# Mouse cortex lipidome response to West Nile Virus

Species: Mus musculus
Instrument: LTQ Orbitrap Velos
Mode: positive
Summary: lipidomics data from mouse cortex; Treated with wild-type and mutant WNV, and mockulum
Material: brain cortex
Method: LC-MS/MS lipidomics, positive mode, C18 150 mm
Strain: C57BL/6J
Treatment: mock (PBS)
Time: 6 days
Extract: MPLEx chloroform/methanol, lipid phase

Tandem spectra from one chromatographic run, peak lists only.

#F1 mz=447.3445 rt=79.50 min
big peaks [over 50%] | 141.0876 / 289.0765
mid-size peaks [10 to 50%] | 85.0930 / 99.0699 / 307.1314 / 429.4416
small peaks [up to 10%] | 149.0351 / 431.3203

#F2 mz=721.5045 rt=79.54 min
big peaks [over 50%] | 580.6710 / 661.5420 / 703.7036 / 704.5532
mid-size peaks [10 to 50%] | 399.2248 / 405.2042 / 427.3870 / 451.3440 / 461.2316 / 465.2521 / 493.1927 / 511.5091 / 551.9766 / 556.8516 / 591.5278 / 595.5613 / 597.5140 / 606.7122 / 609.4388 / 623.6624 / 633.4384 / 636.3488 / 677.4249 / 685.2825 / 686.6730 / 687.3782 / 691.5898 / 702.9880

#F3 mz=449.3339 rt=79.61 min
big peaks [over 50%] | 109.1017 / 123.1178 / 149.0225 / 150.0262 / 157.8958 / 177.2028 / 214.8759 / 254.7548 / 287.8947 / 390.1152 / 422.1898 / 425.3922 / 446.8849

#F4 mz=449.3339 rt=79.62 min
big peaks [over 50%] | 431.3510
mid-size peaks [10 to 50%] | 142.0629 / 290.2982 / 291.1814 / 309.2219 / 361.2821 / 388.6785 / 389.3652 / 391.1780 / 392.3027 / 403.4720 / 413.2874 / 432.3748 / 433.4744
small peaks [up to 10%] | 165.1148 / 237.0955 / 284.9953 / 289.3288 / 293.1433 / 329.3449 / 347.3219 / 365.1531 / 367.2184 / 374.6756 / 375.2948 / 386.1812 / 390.2308 / 406.3842

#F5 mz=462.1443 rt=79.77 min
big peaks [over 50%] | 444.9316
small peaks [up to 10%] | 155.1294 / 178.0135 / 233.1561 / 258.2084 / 261.2466 / 293.2890 / 304.1842 / 308.2557 / 325.1346 / 373.3469 / 388.2390 / 399.1916 / 402.2112 / 405.4392 / 406.3692 / 445.6810

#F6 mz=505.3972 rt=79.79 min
big peaks [over 50%] | 487.4466
mid-size peaks [10 to 50%] | 389.0278 / 420.0587 / 421.3859 / 445.2618 / 447.0658 / 459.5349 / 469.4176 / 470.3210 / 478.3825 / 488.4370 / 496.2321
small peaks [up to 10%] | 165.1647 / 251.1722 / 255.1411 / 270.1102 / 271.1797 / 329.1895 / 407.4346 / 417.2781 / 423.2755 / 429.6661 / 431.5279 / 433.8164 / 443.3622 / 446.1519 / 489.3086 / 497.1007

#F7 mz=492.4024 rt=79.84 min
big peaks [over 50%] | 447.2790
mid-size peaks [10 to 50%] | 474.4449
small peaks [up to 10%] | 270.2596 / 432.1597 / 434.2739 / 475.4538 / 483.6606

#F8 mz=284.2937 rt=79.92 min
big peaks [over 50%] | 248.2152 / 266.2210 / 267.3239
mid-size peaks [10 to 50%] | 196.2126 / 249.2488
small peaks [up to 10%] | 111.0673 / 112.1477 / 116.1269 / 138.1284 / 156.1609 / 163.1959 / 164.2137 / 170.1923 / 177.2066 / 185.1896 / 186.1236 / 199.0797 / 213.1469 / 214.2168 / 224.1895 / 227.1335

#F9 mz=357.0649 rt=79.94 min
big peaks [over 50%] | 287.0059 / 357.0665
mid-size peaks [10 to 50%] | 268.9951 / 285.0088 / 286.0089
small peaks [up to 10%] | 266.9987 / 267.9987 / 270.9747 / 341.0347

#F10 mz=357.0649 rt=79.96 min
big peaks [over 50%] | 268.9876
mid-size peaks [10 to 50%] | 267.0534 / 268.1197
small peaks [up to 10%] | 269.8926 / 285.1063 / 287.0007 / 338.3084 / 339.2891 / 341.1210

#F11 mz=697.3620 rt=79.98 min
big peaks [over 50%] | 323.2695 / 599.5435 / 680.2627
mid-size peaks [10 to 50%] | 305.3747 / 311.2672 / 339.8755 / 573.4752 / 577.6321 / 637.2825 / 678.8162
small peaks [up to 10%] | 312.3849 / 313.2484 / 510.4560 / 552.6042 / 562.8269 / 612.2278 / 638.1331 / 639.1795 / 653.5613

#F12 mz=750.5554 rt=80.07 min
big peaks [over 50%] | 390.3027 / 609.5414
mid-size peaks [10 to 50%] | 361.3069 / 364.2618 / 365.2825 / 366.4434 / 387.3187 / 652.5004 / 689.9142 / 707.6326 / 731.9218 / 732.6141
small peaks [up to 10%] | 385.2792 / 386.2296 / 441.2339 / 484.4529 / 635.7478 / 646.7176 / 665.3108 / 679.5562 / 691.0583 / 692.1610 / 705.7371 / 708.6685 / 714.5498 / 715.4943 / 733.5552 / 741.4139

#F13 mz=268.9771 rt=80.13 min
big peaks [over 50%] | 186.9940 / 251.1624
mid-size peaks [10 to 50%] | 155.1549 / 169.8677 / 195.1973 / 209.0901 / 223.2341 / 227.1404 / 233.2892 / 250.2812 / 252.2249
small peaks [up to 10%] | 105.1142 / 123.0858 / 136.1502 / 137.1026 / 152.1539 / 177.0189 / 181.1931 / 185.0734 / 188.0254 / 199.1715 / 205.2106 / 210.1115 / 215.1901 / 222.2212 / 225.0617 / 234.2886 / 237.0449

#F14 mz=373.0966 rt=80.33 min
big peaks [over 50%] | 287.0060 / 357.0666
mid-size peaks [10 to 50%] | 228.9011 / 268.9954 / 273.9755 / 285.0089 / 286.0104 / 315.0020
small peaks [up to 10%] | 104.9919 / 149.0446 / 187.0954 / 270.9763 / 283.0507 / 297.9750 / 301.0569 / 316.0119 / 341.0460

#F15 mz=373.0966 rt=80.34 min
big peaks [over 50%] | 357.0657
mid-size peaks [10 to 50%] | 227.0946 / 290.9545 / 314.9348 / 355.2766
small peaks [up to 10%] | 123.1452 / 186.9726 / 219.1736 / 220.1248 / 283.2874 / 285.2187 / 301.3234 / 303.0771 / 311.1955 / 312.9825 / 364.0755

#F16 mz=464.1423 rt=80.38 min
big peaks [over 50%] | 445.4181 / 446.4895 / 447.2715
mid-size peaks [10 to 50%] | 376.3423 / 404.4936 / 429.3559
small peaks [up to 10%] | 170.9497 / 179.1624 / 180.0063 / 233.1537 / 291.1859 / 303.1058 / 332.1085 / 334.2169 / 348.2105 / 349.3970 / 356.0517 / 358.0920 / 362.1273 / 375.3042 / 377.3516 / 378.9911 / 382.2549 / 405.3482 / 406.4993 / 421.3629 / 428.3629 / 435.7586

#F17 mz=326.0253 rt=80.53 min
big peaks [over 50%] | 266.9889
mid-size peaks [10 to 50%] | 224.9781 / 266.0049
small peaks [up to 10%] | 223.9776

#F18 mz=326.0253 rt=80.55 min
big peaks [over 50%] | 266.0482
mid-size peaks [10 to 50%] | 267.0581 / 268.1563 / 307.2447 / 308.2390 / 309.0946
small peaks [up to 10%] | 137.0495 / 254.7627 / 265.1724 / 269.1932 / 279.3038 / 280.2609 / 282.3188 / 284.0852 / 293.3680

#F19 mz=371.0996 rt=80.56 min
big peaks [over 50%] | 285.0086 / 355.0686
mid-size peaks [10 to 50%] | 266.9982
small peaks [up to 10%] | 149.0441 / 268.9773 / 281.0504 / 299.0604

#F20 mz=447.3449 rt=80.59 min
big peaks [over 50%] | 141.0601 / 289.0504
mid-size peaks [10 to 50%] | 85.0821 / 307.1457
small peaks [up to 10%] | 99.0293 / 148.9807 / 429.3388 / 431.2823

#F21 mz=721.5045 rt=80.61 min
big peaks [over 50%] | 661.5692 / 703.6038
mid-size peaks [10 to 50%] | 371.2983 / 403.3471 / 433.3210 / 437.2247 / 471.3320 / 475.3121 / 493.2016 / 553.4536 / 557.5415 / 571.3676 / 580.5812 / 590.5392 / 606.5510 / 623.5339 / 633.5406 / 636.2791 / 637.4061 / 643.4142 / 645.5961 / 663.2904 / 665.4679 / 677.0566 / 685.5840 / 702.7240 / 704.7200 / 709.6011

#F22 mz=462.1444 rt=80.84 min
big peaks [over 50%] | 445.1120
mid-size peaks [10 to 50%] | 444.3079
small peaks [up to 10%] | 178.0004 / 373.3445 / 376.9621 / 401.4915 / 402.3433 / 404.4386 / 426.6950 / 443.3094 / 453.6516

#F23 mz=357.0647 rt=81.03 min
big peaks [over 50%] | 287.0057 / 357.0663
mid-size peaks [10 to 50%] | 268.9952 / 285.0088 / 286.0090
small peaks [up to 10%] | 266.9986 / 270.9745 / 341.0355

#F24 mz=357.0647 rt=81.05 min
big peaks [over 50%] | 268.9890
mid-size peaks [10 to 50%] | 267.0251 / 268.0369 / 340.9028
small peaks [up to 10%] | 245.1270 / 286.9834 / 339.2217

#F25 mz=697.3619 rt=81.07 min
big peaks [over 50%] | 599.5573
mid-size peaks [10 to 50%] | 311.3394 / 323.3427 / 339.9691 / 577.6428 / 679.6185 / 680.3837
small peaks [up to 10%] | 220.9714 / 305.2169 / 312.2134 / 409.2471 / 441.4698 / 612.1378 / 614.9930 / 623.4073 / 635.3305 / 637.4028 / 638.8988 / 641.5483 / 654.6202 / 659.1346 / 662.4842 / 666.9059 / 678.8586

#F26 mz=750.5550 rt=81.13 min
big peaks [over 50%] | 390.3397 / 609.5925 / 732.5883
mid-size peaks [10 to 50%] | 361.1918 / 364.2248 / 365.2331 / 366.3827 / 385.3138 / 386.4278 / 387.3622 / 707.5472
small peaks [up to 10%] | 185.2348 / 211.0943 / 466.5620 / 522.3060 / 601.4284 / 617.8793 / 635.9557 / 651.5845 / 652.4985 / 665.4550 / 687.2761 / 690.7264 / 691.7285 / 692.6071 / 705.5825 / 731.6515 / 741.1685

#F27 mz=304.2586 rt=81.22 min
big peaks [over 50%] | 286.0726 / 287.1541
mid-size peaks [10 to 50%] | 113.0798 / 153.1193 / 161.0163 / 169.0932 / 183.0112 / 199.2259 / 203.0836 / 211.9041 / 217.1390 / 219.1373 / 242.1126 / 244.0243 / 245.1677 / 246.1116 / 247.0967 / 258.0941 / 262.0369 / 276.1470 / 302.1263
small peaks [up to 10%] | 97.0117 / 164.1829 / 174.1584 / 181.0086 / 204.9327 / 235.2549 / 268.2282

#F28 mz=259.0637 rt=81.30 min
big peaks [over 50%] | 199.0969 / 217.0604 / 241.1994
mid-size peaks [10 to 50%] | 156.9510 / 161.1111 / 175.1361 / 212.0606 / 213.2238 / 214.0808 / 216.1023 / 227.0224 / 230.2670 / 242.2074
small peaks [up to 10%] | 97.0983 / 109.0829 / 139.1362 / 159.0085 / 170.1565 / 177.1863 / 183.1149 / 197.9835 / 201.1607 / 231.0716 / 249.1783

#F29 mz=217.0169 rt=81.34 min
big peaks [over 50%] | 155.0499 / 157.0974 / 199.0985
mid-size peaks [10 to 50%] | 115.0759 / 147.1111 / 155.8010 / 157.9658 / 161.0397 / 173.0672 / 174.9107 / 200.1305
small peaks [up to 10%] | 125.0071 / 135.0002 / 189.1283

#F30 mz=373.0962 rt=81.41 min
big peaks [over 50%] | 273.9752 / 287.0055 / 357.0659
mid-size peaks [10 to 50%] | 228.9003 / 268.9951 / 285.0092 / 286.0085 / 297.9748 / 315.0012
small peaks [up to 10%] | 104.9920 / 187.0954 / 229.9054 / 256.9474 / 266.9982 / 270.9756 / 283.0471 / 283.2643 / 291.0539 / 301.0609 / 316.0126
